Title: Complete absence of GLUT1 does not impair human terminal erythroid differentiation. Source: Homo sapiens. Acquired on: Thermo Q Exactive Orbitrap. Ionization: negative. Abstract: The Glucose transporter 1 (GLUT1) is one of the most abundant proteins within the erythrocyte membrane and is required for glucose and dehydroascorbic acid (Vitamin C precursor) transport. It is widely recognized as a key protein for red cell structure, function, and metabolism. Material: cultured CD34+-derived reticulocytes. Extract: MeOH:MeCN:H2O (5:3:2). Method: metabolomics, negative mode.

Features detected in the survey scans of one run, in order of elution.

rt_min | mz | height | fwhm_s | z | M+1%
0.95 | 116.919 | 2.4e3 | 7 | - | -
0.95 | 260.872 | 1.4e3 | 7 | - | -
0.96 | 80.915 | 7.7e3 | 11 | - | -
0.96 | 78.917 | 7.5e3 | 13 | - | -
0.96 | 304.848 | 3.4e3 | 25 | - | -
0.96 | 198.896 | 3.1e3 | 12 | - | -
0.96 | 220.918 | 1.9e3 | 28 | - | -
0.96 | 97.039 | 1.7e3 | 5 | - | -
0.96 | 671.099 | 1.6e3 | 2 | - | -
0.97 | 216.017 | 3.5e3 | 8 | - | -
0.97 | 219.077 | 3.2e3 | 6 | - | -
0.97 | 124.039 | 2.5e3 | 12 | - | -
0.97 | 246.898 | 2.3e3 | 2 | - | -
0.97 | 410.870 | 1.8e3 | 15 | - | -
0.97 | 190.036 | 1.8e3 | 3 | - | -
0.97 | 270.975 | 1.6e3 | 3 | - | -
0.97 | 110.023 | 1.5e3 | 2 | - | -
0.97 | 448.868 | 1.5e3 | 4 | - | -
0.98 | 122.031 | 6.0e3 | 9 | - | -
0.98 | 144.973 | 1.9e3 | 7 | - | -
0.98 | 197.004 | 1.6e3 | 6 | - | -
0.98 | 305.197 | 1.6e3 | 8 | - | -
0.99 | 189.016 | 4.8e3 | 8 | - | -
0.99 | 177.985 | 3.4e3 | 12 | - | -
1.00 | 162.967 | 1.6e4 | 17 | - | -
1.00 | 304.906 | 4.1e3 | 18 | - | -
1.00 | 90.934 | 3.7e3 | 14 | - | -
1.00 | 134.972 | 3.5e3 | 9 | - | -
1.00 | 198.040 | 2.8e3 | 11 | - | -
1.00 | 264.869 | 2.3e3 | 19 | - | -
1.00 | 112.039 | 2.1e3 | 23 | - | -
1.00 | 148.979 | 1.8e3 | 3 | - | -
1.00 | 91.028 | 1.7e3 | 8 | - | -
1.00 | 114.933 | 1.1e4 | 14 | - | -
1.00 | 370.878 | 3.9e3 | 17 | - | -
1.00 | 144.974 | 3.1e3 | 8 | - | -
1.00 | 158.969 | 2.9e3 | 20 | - | -
1.00 | 135.920 | 2.5e3 | 24 | - | -
1.00 | 316.984 | 1.6e3 | 5 | - | -
1.01 | 426.844 | 2.0e3 | 4 | - | -
1.01 | 224.900 | 1.7e3 | 5 | - | -
1.02 | 328.867 | 4.5e3 | 22 | - | -
1.02 | 394.839 | 3.4e3 | 5 | - | -
1.02 | 183.102 | 1.7e3 | 14 | - | -
1.02 | 246.921 | 1.6e3 | 6 | - | -
1.03 | 505.988 | 6.8e3 | 35 | - | -
1.03 | 326.851 | 4.3e3 | 19 | - | -
1.03 | 262.955 | 3.3e3 | 28 | - | -
1.03 | 348.875 | 2.3e3 | 6 | - | -
1.03 | 190.036 | 2.2e3 | 4 | - | -
1.03 | 127.039 | 2.2e3 | 5 | - | -
1.03 | 286.890 | 1.8e3 | 5 | - | -
1.04 | 222.871 | 5.2e3 | 25 | - | -
1.04 | 199.006 | 2.8e3 | 6 | - | -
1.04 | 640.128 | 2.1e3 | 2 | - | -
1.04 | 384.810 | 2.1e3 | 8 | - | -
1.04 | 144.110 | 1.9e3 | 9 | - | -
1.04 | 667.141 | 1.7e3 | 12 | - | -
1.05 | 146.960 | 1.5e4 | 8 | - | -
1.05 | 160.948 | 3.8e3 | 18 | - | -
1.05 | 241.108 | 3.6e3 | 4 | - | -
1.05 | 378.865 | 2.7e3 | 10 | - | -
1.05 | 581.140 | 2.0e3 | 6 | - | -
1.05 | 123.055 | 1.7e3 | 5 | - | -
1.05 | 172.928 | 1.6e3 | 7 | - | -
1.06 | 310.878 | 4.3e3 | 23 | - | -
1.06 | 226.965 | 4.0e3 | 24 | - | -
1.06 | 152.938 | 3.4e3 | 34 | - | -
1.06 | 276.854 | 2.7e3 | 17 | - | -
1.06 | 101.979 | 2.7e3 | 25 | - | -
1.06 | 211.039 | 2.0e3 | 7 | - | -
1.06 | 320.062 | 1.9e3 | 12 | - | -
1.06 | 280.843 | 1.7e3 | 8 | - | -
1.06 | 294.819 | 1.5e3 | 11 | - | -
1.07 | 382.818 | 2.4e3 | 15 | - | -
1.07 | 161.099 | 1.5e3 | 5 | - | -
1.08 | 157.086 | 2.1e4 | 28 | - | -
1.08 | 278.184 | 2.8e3 | 23 | - | -
1.08 | 114.989 | 2.2e3 | 6 | - | -
1.08 | 254.874 | 1.7e3 | 6 | - | -
1.08 | 304.862 | 1.6e3 | 4 | - | -
1.08 | 246.921 | 1.5e3 | 3 | - | -
1.09 | 212.873 | 3.7e3 | 5 | - | -
1.09 | 99.007 | 3.0e3 | 16 | - | -
1.09 | 270.975 | 2.1e3 | 20 | - | -
1.09 | 125.034 | 2.0e3 | 5 | - | -
1.09 | 144.073 | 1.8e3 | 6 | - | -
1.09 | 216.928 | 1.8e3 | 8 | - | -
1.09 | 172.022 | 1.7e3 | 6 | - | -
1.09 | 318.864 | 1.6e3 | 4 | - | -
1.10 | 239.077 | 2.7e3 | 10 | - | -
1.10 | 167.019 | 1.6e3 | 6 | - | -
1.11 | 91.028 | 1.5e3 | 6 | - | -
1.12 | 730.179 | 2.0e3 | 28 | - | -
1.12 | 134.942 | 1.9e3 | 14 | - | -
1.12 | 803.106 | 1.8e3 | 7 | - | -
1.12 | 368.836 | 1.4e3 | 4 | - | -
1.12 | 155.001 | 2.0e3 | 8 | - | -
1.12 | 147.044 | 2.0e3 | 12 | - | -
1.12 | 358.858 | 1.5e3 | 3 | - | -
1.13 | 100.984 | 6.4e3 | 48 | - | -
1.13 | 116.958 | 6.2e3 | 27 | - | -
1.13 | 302.890 | 3.8e3 | 16 | - | -
1.13 | 140.985 | 1.7e3 | 5 | - | -
1.13 | 184.925 | 1.7e3 | 6 | - | -
1.14 | 115.919 | 1.8e4 | 21 | - | -
1.14 | 114.933 | 1.2e4 | 8 | - | -
1.14 | 138.018 | 1.0e4 | 4 | - | -
1.14 | 220.944 | 7.3e3 | 41 | - | -
1.14 | 176.983 | 5.8e3 | 43 | - | -
1.14 | 134.972 | 5.7e3 | 3 | - | -
1.14 | 214.948 | 3.8e3 | 30 | - | -
1.14 | 74.992 | 3.7e3 | 6 | - | -
1.14 | 342.883 | 3.3e3 | 20 | - | -
1.14 | 184.949 | 2.6e3 | 26 | - | -
1.14 | 350.870 | 2.6e3 | 21 | - | -
1.14 | 72.968 | 2.5e3 | 29 | - | -
1.14 | 236.861 | 2.4e3 | 24 | - | -
1.14 | 144.974 | 2.4e3 | 2 | - | -
1.14 | 527.970 | 2.2e3 | 2 | - | -
1.14 | 154.883 | 2.0e3 | 25 | - | -
1.14 | 147.019 | 1.9e3 | 13 | - | -
1.14 | 115.002 | 1.9e3 | 5 | - | -
1.14 | 168.972 | 1.7e3 | 3 | - | -
1.14 | 422.891 | 1.6e3 | 5 | - | -
1.15 | 118.929 | 4.5e3 | 5 | - | -
1.15 | 432.816 | 2.0e3 | 9 | - | -
1.15 | 111.044 | 1.4e3 | 6 | - | -
1.16 | 200.923 | 3.5e3 | 29 | - | -
1.16 | 268.924 | 1.7e3 | 4 | - | -
1.16 | 222.885 | 1.6e3 | 6 | - | -
1.16 | 91.028 | 1.5e3 | 17 | - | -
1.16 | 203.022 | 1.5e3 | 3 | - | -
1.16 | 302.948 | 1.5e3 | 3 | - | -
1.16 | 149.060 | 1.5e3 | 14 | - | -
1.17 | 155.045 | 1.5e3 | 6 | - | -
1.17 | 244.905 | 1.0e4 | 37 | - | -
1.17 | 110.023 | 2.1e3 | 7 | - | -
1.17 | 129.018 | 1.6e3 | 18 | - | -
1.17 | 108.044 | 1.6e3 | 5 | - | -
1.18 | 204.970 | 8.9e3 | 49 | - | -
1.18 | 260.879 | 6.5e3 | 24 | - | -
1.18 | 132.945 | 3.4e3 | 4 | - | -
1.18 | 334.896 | 2.0e3 | 13 | - | -
1.18 | 212.986 | 2.0e3 | 32 | - | -
1.19 | 164.071 | 2.8e4 | 13 | 1 | 11
1.19 | 162.967 | 1.6e4 | 33 | - | -
1.19 | 162.892 | 1.3e4 | 54 | - | -
1.19 | 220.887 | 1.1e4 | 32 | - | -
1.19 | 164.894 | 6.1e3 | 46 | - | -
1.19 | 286.916 | 5.5e3 | 19 | - | -
1.19 | 232.059 | 4.7e3 | 12 | - | -
1.19 | 188.938 | 4.5e3 | 33 | - | -
1.19 | 129.016 | 3.3e3 | 50 | - | -
1.19 | 122.966 | 3.2e3 | 41 | - | -
1.19 | 260.849 | 2.8e3 | 34 | - | -
1.19 | 163.039 | 2.1e3 | 12 | - | -
1.19 | 314.969 | 2.0e3 | 3 | - | -
1.19 | 164.963 | 1.9e3 | 4 | - | -
1.19 | 368.836 | 1.8e3 | 3 | - | -
1.19 | 204.063 | 1.7e3 | 4 | - | -
1.19 | 96.921 | 1.7e3 | 10 | - | -
1.19 | 280.843 | 1.7e3 | 11 | - | -
1.19 | 216.928 | 1.6e3 | 3 | - | -
1.19 | 266.941 | 1.4e3 | 6 | - | -
1.20 | 204.913 | 1.3e4 | 37 | - | -
1.20 | 160.892 | 1.1e4 | 53 | - | -
1.20 | 159.893 | 9.7e3 | 52 | - | -
1.20 | 261.088 | 9.2e3 | 14 | - | -
1.20 | 286.935 | 3.5e3 | 11 | - | -
1.20 | 366.844 | 3.3e3 | 25 | - | -
1.20 | 284.898 | 2.3e3 | 3 | - | -
1.20 | 171.065 | 2.0e3 | 9 | - | -
1.20 | 180.859 | 1.7e3 | 13 | - | -
1.20 | 200.954 | 1.6e3 | 19 | - | -
1.20 | 241.062 | 1.4e3 | 6 | - | -
1.21 | 307.112 | 3.8e3 | 4 | - | -
1.21 | 118.929 | 3.7e3 | 8 | - | -
1.21 | 186.113 | 2.1e3 | 5 | - | -
1.21 | 126.904 | 2.1e3 | 5 | - | -
1.21 | 156.954 | 1.9e3 | 22 | - | -
1.21 | 152.885 | 1.8e3 | 9 | - | -
1.21 | 236.887 | 1.8e3 | 26 | - | -
1.21 | 213.055 | 1.6e3 | 9 | - | -
1.21 | 123.055 | 1.5e3 | 4 | - | -
1.21 | 228.030 | 1.4e3 | 7 | - | -
1.22 | 80.915 | 6.6e3 | 4 | - | -
1.22 | 216.017 | 1.6e3 | 4 | - | -
1.22 | 114.055 | 1.6e3 | 4 | - | -
1.23 | 178.933 | 1.1e4 | 36 | - | -
1.23 | 198.970 | 2.8e3 | 22 | - | -
1.23 | 527.970 | 1.8e3 | 9 | - | -
1.23 | 181.008 | 2.8e3 | 28 | - | -
1.23 | 91.029 | 1.9e3 | 3 | - | -
1.23 | 351.203 | 1.8e3 | 12 | - | -
1.24 | 78.917 | 4.9e3 | 8 | - | -
1.24 | 177.985 | 2.9e3 | 5 | - | -
1.24 | 240.945 | 1.9e3 | 4 | - | -
1.24 | 261.025 | 1.6e3 | 13 | - | -
1.25 | 162.939 | 1.8e3 | 12 | - | -
1.25 | 85.003 | 1.7e3 | 9 | - | -
1.25 | 210.958 | 1.5e3 | 5 | - | -
1.26 | 132.945 | 3.1e3 | 8 | - | -
1.26 | 82.028 | 2.4e3 | 23 | - | -
1.26 | 96.975 | 2.4e3 | 37 | - | -
1.26 | 370.877 | 1.9e3 | 9 | - | -
1.26 | 310.935 | 1.8e3 | 8 | - | -
1.26 | 83.049 | 1.6e3 | 8 | - | -
1.26 | 118.040 | 1.5e3 | 8 | - | -
1.26 | 88.986 | 1.4e3 | 4 | - | -
1.27 | 222.885 | 1.6e3 | 4 | - | -
1.27 | 196.905 | 1.5e3 | 6 | - | -
1.28 | 227.092 | 2.1e3 | 3 | - | -
1.28 | 216.897 | 1.5e3 | 4 | - | -
1.29 | 101.059 | 2.2e4 | 5 | - | -
1.29 | 208.061 | 1.5e3 | 5 | - | -
1.29 | 330.943 | 1.5e3 | 6 | - | -
1.29 | 138.940 | 3.9e3 | 32 | - | -
1.29 | 246.898 | 1.6e3 | 4 | - | -
1.30 | 147.027 | 1.5e3 | 6 | - | -
1.31 | 127.039 | 2.1e3 | 16 | - | -
1.32 | 228.931 | 6.8e3 | 38 | - | -
1.32 | 194.876 | 2.8e3 | 28 | - | -
1.32 | 326.909 | 2.8e3 | 10 | - | -
1.32 | 244.874 | 2.6e3 | 8 | - | -
1.32 | 96.976 | 2.0e3 | 13 | - | -
1.32 | 173.956 | 1.7e3 | 8 | - | -
1.33 | 134.959 | 1.6e3 | 4 | - | -
1.34 | 162.959 | 1.6e4 | 46 | - | -
1.35 | 146.960 | 2.7e4 | 26 | - | -
1.35 | 99.924 | 5.8e3 | 43 | - | -
1.35 | 132.922 | 4.0e3 | 9 | - | -
1.35 | 237.871 | 3.1e3 | 12 | - | -
1.35 | 168.988 | 2.4e3 | 14 | - | -
1.35 | 236.870 | 2.2e3 | 7 | - | -
1.35 | 240.064 | 2.0e3 | 4 | - | -
1.35 | 127.075 | 1.9e3 | 20 | - | -
1.35 | 250.145 | 1.7e3 | 14 | - | -
1.35 | 161.099 | 1.7e3 | 4 | - | -
1.35 | 304.848 | 1.6e3 | 5 | - | -
1.35 | 252.925 | 1.8e3 | 7 | - | -
1.37 | 138.889 | 2.3e3 | 6 | - | -
1.37 | 142.019 | 2.3e3 | 10 | - | -
1.37 | 184.048 | 2.1e3 | 25 | - | -
1.37 | 209.004 | 1.9e3 | 6 | - | -
1.37 | 120.953 | 1.6e3 | 5 | - | -
1.37 | 165.018 | 1.5e3 | 5 | - | -
1.38 | 186.113 | 6.2e3 | 4 | - | -
1.38 | 176.935 | 3.0e3 | 9 | - | -
1.38 | 641.126 | 2.2e3 | 10 | - | -
1.38 | 172.928 | 2.2e3 | 7 | - | -
1.38 | 246.898 | 1.9e3 | 11 | - | -
1.38 | 463.113 | 1.9e3 | 8 | - | -
1.38 | 125.023 | 1.7e3 | 4 | - | -
1.38 | 182.988 | 1.6e3 | 5 | - | -
1.38 | 191.107 | 1.6e3 | 12 | - | -
1.38 | 231.021 | 1.5e3 | 10 | - | -
1.38 | 224.938 | 1.5e3 | 3 | - | -
1.39 | 134.972 | 7.3e3 | 29 | - | -
1.39 | 74.992 | 4.5e3 | 11 | - | -
1.39 | 144.110 | 2.1e3 | 25 | - | -
1.39 | 156.942 | 1.8e3 | 21 | - | -
1.39 | 108.900 | 1.7e3 | 5 | - | -
1.39 | 96.921 | 1.5e3 | 7 | - | -
1.40 | 93.033 | 5.4e3 | 6 | - | -
1.40 | 159.005 | 1.6e3 | 5 | - | -
1.40 | 145.031 | 1.5e3 | 5 | - | -
1.40 | 84.989 | 3.0e4 | 3 | - | -
1.40 | 150.961 | 1.6e3 | 8 | - | -
1.40 | 141.070 | 1.5e3 | 8 | - | -
1.41 | 234.872 | 2.6e3 | 32 | - | -
1.41 | 118.931 | 2.2e3 | 9 | - | -
1.41 | 180.957 | 1.7e3 | 19 | - | -
1.42 | 527.971 | 1.5e3 | 5 | - | -
1.42 | 264.914 | 1.4e3 | 3 | - | -
1.43 | 178.902 | 4.0e3 | 36 | - | -
1.43 | 639.128 | 3.9e3 | 7 | - | -
1.43 | 132.945 | 2.6e3 | 20 | - | -
1.43 | 747.136 | 1.9e3 | 7 | - | -
1.43 | 184.915 | 1.8e3 | 6 | - | -
1.43 | 261.025 | 1.6e3 | 6 | - | -
1.43 | 230.045 | 1.5e3 | 10 | - | -
1.43 | 172.141 | 1.4e3 | 4 | - | -
1.44 | 156.894 | 9.3e3 | 51 | - | -
1.44 | 161.893 | 7.0e3 | 22 | - | -
1.44 | 213.185 | 3.2e3 | 4 | - | -
1.44 | 126.904 | 1.9e3 | 5 | - | -
1.44 | 228.030 | 1.8e3 | 19 | - | -
1.44 | 266.941 | 1.6e3 | 14 | - | -
1.44 | 445.084 | 1.5e3 | 4 | - | -
1.44 | 178.858 | 1.5e3 | 11 | - | -
1.44 | 116.070 | 1.4e3 | 5 | - | -
1.45 | 132.980 | 8.2e3 | 25 | - | -
1.45 | 90.970 | 6.0e3 | 27 | - | -
1.45 | 596.122 | 2.9e3 | 24 | 1 | 53
1.45 | 449.043 | 1.9e3 | 21 | - | -
1.45 | 281.248 | 1.7e3 | 12 | - | -
1.45 | 156.997 | 1.6e3 | 16 | - | -
1.45 | 120.895 | 1.6e3 | 11 | - | -
1.45 | 244.874 | 1.6e3 | 7 | - | -
1.45 | 186.953 | 1.5e3 | 14 | - | -
1.45 | 220.918 | 1.5e3 | 6 | - | -
1.46 | 158.892 | 6.1e3 | 54 | - | -
1.46 | 180.859 | 2.6e3 | 7 | - | -
1.46 | 268.924 | 2.3e3 | 18 | - | -
1.46 | 174.946 | 2.1e3 | 26 | - | -
1.46 | 183.102 | 1.8e3 | 8 | - | -
1.46 | 172.022 | 1.7e3 | 14 | - | -
1.46 | 198.892 | 1.7e3 | 10 | - | -
1.46 | 290.924 | 1.5e3 | 5 | - | -
1.46 | 238.870 | 3.5e3 | 11 | - | -
1.46 | 269.212 | 3.3e3 | 13 | - | -
1.46 | 161.099 | 2.1e3 | 13 | - | -
1.46 | 196.868 | 2.1e3 | 10 | - | -
1.46 | 351.203 | 2.1e3 | 3 | - | -
1.46 | 240.945 | 1.8e3 | 15 | - | -
1.46 | 241.181 | 1.7e3 | 7 | - | -
1.46 | 236.870 | 1.6e3 | 11 | - | -
1.47 | 177.985 | 2.4e3 | 6 | - | -
1.47 | 667.141 | 2.2e3 | 14 | - | -
1.47 | 239.871 | 2.1e3 | 21 | - | -
1.47 | 684.173 | 1.6e3 | 5 | - | -
1.48 | 91.020 | 9.1e3 | 7 | - | -
1.48 | 80.915 | 5.7e3 | 3 | - | -
1.48 | 78.917 | 5.5e3 | 3 | - | -
1.48 | 168.910 | 2.1e3 | 14 | - | -
1.48 | 128.979 | 1.6e3 | 6 | - | -
1.48 | 224.938 | 1.5e3 | 5 | - | -
1.49 | 118.925 | 4.9e3 | 41 | - | -
1.49 | 240.064 | 2.6e3 | 7 | - | -
1.49 | 156.954 | 1.8e3 | 8 | - | -
1.49 | 194.981 | 1.8e3 | 25 | - | -
1.49 | 209.961 | 1.7e3 | 8 | - | -
1.49 | 114.055 | 1.5e3 | 7 | - | -
1.50 | 683.173 | 2.8e3 | 13 | - | -
1.50 | 145.031 | 2.0e3 | 8 | - | -
1.50 | 216.054 | 1.8e3 | 8 | - | -
1.50 | 274.932 | 1.6e3 | 5 | - | -
1.51 | 195.905 | 4.8e3 | 35 | - | -
1.51 | 208.061 | 4.3e3 | 7 | - | -
1.51 | 224.032 | 2.8e3 | 4 | - | -
1.51 | 152.938 | 2.4e3 | 10 | - | -
1.51 | 242.979 | 2.1e3 | 26 | - | -
1.51 | 238.954 | 1.8e3 | 8 | - | -
1.51 | 164.977 | 1.6e3 | 5 | - | -
1.52 | 803.105 | 1.9e3 | 12 | - | -
1.52 | 242.872 | 1.5e3 | 10 | - | -
1.52 | 147.019 | 1.8e3 | 18 | - | -
1.52 | 177.859 | 1.7e3 | 17 | - | -
1.53 | 171.011 | 3.9e3 | 13 | - | -
1.53 | 522.083 | 1.4e3 | 10 | - | -
1.54 | 212.986 | 2.1e3 | 9 | - | -
1.55 | 150.888 | 1.0e4 | 10 | - | -
1.56 | 120.895 | 2.0e3 | 8 | - | -
1.57 | 259.073 | 4.9e3 | 6 | - | -
1.57 | 138.909 | 4.4e3 | 41 | - | -
1.57 | 108.922 | 2.4e3 | 22 | - | -
1.57 | 581.140 | 2.3e3 | 29 | - | -
1.58 | 92.024 | 3.1e3 | 11 | - | -
1.58 | 90.008 | 3.0e3 | 5 | - | -
1.58 | 305.079 | 2.8e3 | 7 | - | -
1.58 | 270.942 | 2.7e3 | 42 | - | -
1.58 | 138.889 | 2.0e3 | 9 | - | -
1.58 | 377.004 | 1.8e3 | 17 | - | -
1.58 | 91.028 | 1.5e3 | 4 | - | -
1.58 | 114.055 | 1.5e3 | 5 | - | -
1.58 | 131.081 | 1.4e3 | 5 | - | -
1.58 | 127.050 | 1.4e3 | 6 | - | -
1.58 | 136.890 | 3.8e4 | 26 | - | -
1.58 | 135.893 | 1.4e4 | 25 | 1 | 8
1.58 | 118.965 | 1.0e4 | 33 | - | -
1.58 | 132.899 | 7.4e3 | 22 | - | -
1.58 | 143.990 | 5.0e3 | 6 | - | -
1.58 | 95.979 | 2.9e3 | 39 | - | -
1.58 | 113.034 | 2.5e3 | 7 | - | -
1.58 | 96.976 | 2.2e3 | 4 | - | -
1.58 | 93.000 | 1.7e3 | 20 | - | -
1.58 | 747.135 | 1.7e3 | 3 | - | -
1.58 | 121.914 | 1.5e3 | 9 | - | -
1.58 | 107.024 | 1.4e3 | 5 | - | -
1.58 | 91.930 | 1.4e3 | 4 | - | -
1.58 | 98.970 | 1.4e3 | 9 | - | -
1.59 | 84.989 | 3.3e4 | 6 | - | -
1.59 | 116.971 | 1.8e4 | 13 | - | -
1.59 | 138.018 | 1.1e4 | 28 | - | -
1.59 | 68.013 | 7.3e3 | 8 | - | -
1.59 | 82.028 | 2.3e3 | 12 | - | -
1.59 | 130.050 | 2.2e3 | 11 | - | -
1.59 | 91.028 | 1.9e3 | 4 | - | -
1.59 | 119.034 | 1.8e3 | 6 | - | -
1.59 | 96.921 | 1.7e3 | 8 | - | -
1.59 | 113.059 | 1.7e3 | 10 | - | -
1.59 | 99.044 | 1.7e3 | 7 | - | -
1.59 | 118.931 | 1.6e3 | 3 | - | -
1.59 | 150.961 | 1.6e3 | 6 | - | -
1.59 | 104.984 | 1.5e3 | 5 | - | -
1.59 | 94.925 | 1.4e3 | 3 | - | -
1.60 | 117.003 | 6.4e3 | 30 | - | -
1.60 | 597.099 | 2.3e3 | 41 | - | -
1.60 | 141.070 | 1.9e3 | 11 | - | -
